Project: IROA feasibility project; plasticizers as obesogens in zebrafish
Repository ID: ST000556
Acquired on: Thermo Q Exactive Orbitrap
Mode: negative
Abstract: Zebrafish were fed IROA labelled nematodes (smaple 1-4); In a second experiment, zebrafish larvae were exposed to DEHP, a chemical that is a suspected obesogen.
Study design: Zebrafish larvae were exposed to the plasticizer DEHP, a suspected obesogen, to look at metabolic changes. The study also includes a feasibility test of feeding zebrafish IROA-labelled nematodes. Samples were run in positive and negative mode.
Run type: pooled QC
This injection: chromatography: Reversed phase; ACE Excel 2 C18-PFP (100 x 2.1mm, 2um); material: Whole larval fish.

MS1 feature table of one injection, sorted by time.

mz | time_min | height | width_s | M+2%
298.079 | 7.67 | 1.8e4 | 1 | -
368.058 | 7.67 | 1.7e4 | 2 | -
508.180 | 7.67 | 1.7e4 | 1 | -
89.075 | 7.67 | 1.7e4 | 2 | -
394.082 | 7.67 | 1.5e4 | 1 | -
299.097 | 7.68 | 8.5e4 | 2 | -
97.004 | 7.68 | 6.4e4 | 4 | -
119.947 | 7.68 | 4.8e4 | 2 | -
291.078 | 7.68 | 2.3e4 | 1 | -
228.960 | 7.68 | 2.0e4 | 8 | -
340.066 | 7.68 | 2.0e4 | 3 | -
92.928 | 7.68 | 1.8e4 | 50 | -
157.051 | 7.68 | 1.6e4 | 8 | -
412.064 | 7.68 | 6.4e4 | 2 | -
107.036 | 7.68 | 5.2e4 | 87 | -
112.989 | 7.68 | 5.1e4 | 2 | -
202.992 | 7.68 | 2.9e4 | 2 | -
153.076 | 7.68 | 2.7e4 | 17 | -
137.047 | 7.68 | 2.1e4 | 16 | -
418.082 | 7.68 | 2.0e4 | 2 | -
91.030 | 7.68 | 1.9e4 | 4 | -
404.048 | 7.68 | 1.8e4 | 1 | -
320.071 | 7.68 | 1.6e4 | 1 | -
127.996 | 7.68 | 1.5e4 | 18 | -
152.978 | 7.68 | 4.6e4 | 50 | -
98.036 | 7.68 | 1.6e4 | 24 | -
480.051 | 7.68 | 1.5e4 | 2 | -
92.007 | 7.69 | 7.9e4 | 3 | -
232.979 | 7.69 | 2.2e4 | 1 | -
114.936 | 7.69 | 1.8e4 | 10 | -
171.002 | 7.69 | 1.5e4 | 43 | -
154.974 | 7.70 | 1.8e4 | 49 | -
180.923 | 7.70 | 1.6e4 | 13 | -
262.128 | 7.71 | 2.9e4 | 2 | -
155.991 | 7.71 | 3.2e4 | 36 | -
217.962 | 7.72 | 1.5e4 | 28 | -
89.010 | 7.72 | 1.7e4 | 7 | -
191.057 | 7.74 | 1.8e4 | 16 | -
218.946 | 7.75 | 7.5e4 | 29 | -
225.007 | 7.76 | 2.6e4 | 2 | -
95.025 | 7.77 | 4.4e4 | 3 | -
172.940 | 7.77 | 4.2e4 | 29 | -
198.936 | 7.79 | 9.4e4 | 50 | -
240.928 | 7.79 | 3.3e4 | 38 | -
198.894 | 7.79 | 1.8e4 | 24 | -
131.071 | 7.80 | 4.2e4 | 4 | -
312.942 | 7.80 | 2.4e4 | 18 | -
72.992 | 7.82 | 7.5e4 | 18 | -
107.044 | 7.82 | 2.0e4 | 50 | -
91.030 | 7.82 | 1.9e4 | 7 | -
95.025 | 7.82 | 4.5e4 | 3 | -
271.067 | 7.85 | 1.9e4 | 2 | -
91.029 | 7.86 | 1.8e4 | 2 | -
159.066 | 7.86 | 6.7e4 | 8 | -
95.025 | 7.87 | 4.4e4 | 24 | -
91.030 | 7.87 | 1.8e4 | 7 | -
162.067 | 7.87 | 1.5e4 | 23 | -
112.989 | 7.88 | 5.2e4 | 3 | -
219.893 | 7.88 | 2.4e4 | 32 | -
180.900 | 7.89 | 2.1e4 | 48 | -
129.976 | 7.90 | 6.3e4 | 43 | -
230.955 | 7.90 | 2.9e4 | 2 | -
214.103 | 7.90 | 2.5e4 | 2 | -
242.097 | 7.90 | 2.1e4 | 2 | -
172.868 | 7.90 | 1.5e4 | 2 | -
126.881 | 7.90 | 1.5e4 | 2 | -
178.978 | 7.91 | 2.6e4 | 50 | -
91.026 | 7.91 | 1.5e4 | 80 | -
98.024 | 7.92 | 5.3e4 | 29 | -
188.994 | 7.93 | 2.2e4 | 3 | -
137.024 | 7.94 | 2.4e4 | 3 | -
226.928 | 7.98 | 2.6e4 | 49 | -
359.098 | 7.98 | 1.9e4 | 3 | -
99.019 | 8.00 | 4.5e4 | 25 | -
92.025 | 8.01 | 6.3e4 | 11 | -
245.093 | 8.02 | 5.6e4 | 2 | -
91.030 | 8.02 | 1.9e4 | 31 | -
89.991 | 8.03 | 4.6e4 | 19 | -
227.132 | 8.05 | 4.0e4 | 2 | -
112.955 | 8.06 | 1.5e4 | 46 | -
93.007 | 8.06 | 3.6e4 | 83 | -
92.025 | 8.08 | 6.5e4 | 6 | -
176.960 | 8.08 | 3.9e4 | 49 | -
320.887 | 8.08 | 1.5e4 | 47 | -
112.989 | 8.09 | 5.3e4 | 10 | -
168.989 | 8.10 | 7.4e4 | 4 | -
212.979 | 8.10 | 5.3e4 | 4 | -
231.932 | 8.10 | 2.2e4 | 49 | -
72.992 | 8.12 | 4.5e4 | 1 | -
203.092 | 8.12 | 1.9e4 | 4 | -
215.082 | 8.13 | 9.3e4 | 2 | -
294.107 | 8.13 | 6.9e4 | 2 | -
286.088 | 8.13 | 3.3e4 | 2 | -
356.077 | 8.13 | 1.8e4 | 2 | -
283.069 | 8.13 | 1.6e4 | 2 | -
362.095 | 8.13 | 1.6e4 | 2 | -
225.116 | 8.13 | 3.7e4 | 2 | -
72.992 | 8.14 | 4.2e4 | 6 | -
300.901 | 8.15 | 1.6e4 | 48 | -
166.022 | 8.16 | 2.1e4 | 12 | -
92.025 | 8.16 | 6.5e4 | 3 | -
226.966 | 8.18 | 2.0e4 | 48 | -
159.979 | 8.18 | 1.9e4 | 49 | -
113.016 | 8.18 | 1.5e4 | 49 | -
92.025 | 8.21 | 6.2e4 | 2 | -
191.989 | 8.22 | 1.8e4 | 3 | -
78.958 | 8.22 | 1.8e4 | 6 | -
173.009 | 8.24 | 1.2e5 | 2 | -
399.079 | 8.24 | 3.0e4 | 4 | -
323.043 | 8.24 | 2.8e4 | 2 | -
391.032 | 8.24 | 2.8e4 | 2 | -
176.952 | 8.24 | 2.2e4 | 49 | -
128.959 | 8.24 | 2.1e4 | 50 | -
186.113 | 8.25 | 4.7e4 | 2 | -
72.992 | 8.25 | 3.8e4 | 10 | -
95.025 | 8.25 | 3.1e4 | 3 | -
90.981 | 8.25 | 1.8e4 | 49 | -
229.097 | 8.27 | 1.4e5 | 2 | -
92.007 | 8.27 | 8.2e4 | 46 | -
240.135 | 8.27 | 5.0e4 | 2 | -
90.998 | 8.27 | 2.2e4 | 17 | -
232.117 | 8.27 | 1.9e4 | 2 | -
297.085 | 8.27 | 1.8e4 | 2 | -
178.949 | 8.28 | 6.5e4 | 49 | -
384.936 | 8.28 | 1.8e4 | 40 | -
92.025 | 8.30 | 6.6e4 | 7 | -
232.915 | 8.30 | 3.4e4 | 48 | -
78.958 | 8.31 | 2.0e4 | 5 | -
164.957 | 8.31 | 7.6e4 | 50 | -
175.959 | 8.32 | 9.7e4 | 50 | -
238.931 | 8.32 | 2.2e4 | 46 | -
229.139 | 8.33 | 2.6e4 | 2 | -
247.119 | 8.34 | 3.7e4 | 4 | -
446.906 | 8.35 | 2.0e4 | 47 | -
78.958 | 8.38 | 1.8e4 | 6 | -
166.924 | 8.38 | 5.9e4 | 49 | -
229.098 | 8.39 | 3.3e4 | 2 | -
130.965 | 8.39 | 1.8e4 | 49 | -
83.036 | 8.39 | 1.5e4 | 50 | -
92.025 | 8.40 | 5.9e4 | 7 | -
273.087 | 8.40 | 2.3e4 | 2 | -
158.979 | 8.40 | 1.1e5 | 49 | -
304.914 | 8.40 | 7.9e4 | 49 | -
310.930 | 8.40 | 7.7e4 | 48 | -
114.990 | 8.40 | 3.6e4 | 50 | -
160.976 | 8.40 | 1.8e4 | 50 | -
378.919 | 8.41 | 4.2e4 | 47 | -
372.902 | 8.41 | 2.5e4 | 48 | -
440.888 | 8.41 | 1.7e4 | 48 | -
104.954 | 8.41 | 6.0e4 | 50 | -
72.992 | 8.42 | 2.9e4 | 6 | -
391.032 | 8.42 | 4.2e4 | 2 | -
185.082 | 8.42 | 1.7e4 | 6 | -
111.008 | 8.42 | 1.6e4 | 3 | -
112.989 | 8.43 | 6.1e4 | 23 | -
287.103 | 8.43 | 2.8e4 | 2 | -
258.915 | 8.44 | 1.9e4 | 49 | -
316.946 | 8.45 | 3.7e4 | 47 | -
238.878 | 8.45 | 1.5e4 | 4 | -
248.960 | 8.46 | 9.8e4 | 49 | -
187.097 | 8.46 | 3.4e4 | 6 | -
130.984 | 8.46 | 1.8e4 | 45 | -
136.932 | 8.46 | 1.8e4 | 48 | -
170.943 | 8.47 | 2.9e4 | 49 | -
135.971 | 8.47 | 1.6e4 | 23 | -
305.096 | 8.47 | 3.3e4 | 2 | -
197.963 | 8.48 | 4.7e4 | 27 | -
146.966 | 8.48 | 2.8e4 | 30 | -
78.958 | 8.48 | 1.8e4 | 2 | -
92.007 | 8.49 | 8.5e4 | 2 | -
170.871 | 8.49 | 4.2e4 | 1 | -
126.881 | 8.49 | 3.0e4 | 1 | -
172.868 | 8.49 | 2.2e4 | 1 | -
128.878 | 8.49 | 1.8e4 | 1 | -
172.831 | 8.49 | 1.6e4 | 1 | -
92.025 | 8.49 | 6.8e4 | 3 | -
164.836 | 8.49 | 5.2e4 | 1 | -
312.023 | 8.49 | 3.4e4 | 1 | -
292.037 | 8.50 | 4.8e4 | 4 | -
384.022 | 8.50 | 1.3e5 | 4 | -
362.040 | 8.50 | 6.6e4 | 3 | -
257.934 | 8.50 | 6.3e4 | 3 | -
73.065 | 8.50 | 3.0e4 | 1 | -
254.063 | 8.50 | 2.2e4 | 3 | -
231.721 | 8.51 | 9.4e4 | 1 | -
764.202 | 8.51 | 1.8e4 | 2 | -
736.212 | 8.51 | 1.3e5 | 1 | -
503.122 | 8.51 | 8.3e4 | 2 | -
525.101 | 8.51 | 8.0e4 | 2 | -
758.197 | 8.51 | 6.0e4 | 1 | -
71.010 | 8.51 | 2.8e4 | 3 | -
370.947 | 8.51 | 1.7e4 | 1 | -
241.961 | 8.51 | 8.6e4 | 3 | -
159.006 | 8.51 | 6.5e4 | 2 | -
157.801 | 8.51 | 5.0e4 | 2 | -
158.216 | 8.51 | 4.9e4 | 1 | -
330.059 | 8.51 | 4.1e4 | 2 | -
509.136 | 8.52 | 1.4e5 | 2 | -
344.058 | 8.52 | 1.2e5 | 3 | -
549.126 | 8.52 | 7.1e4 | 2 | -
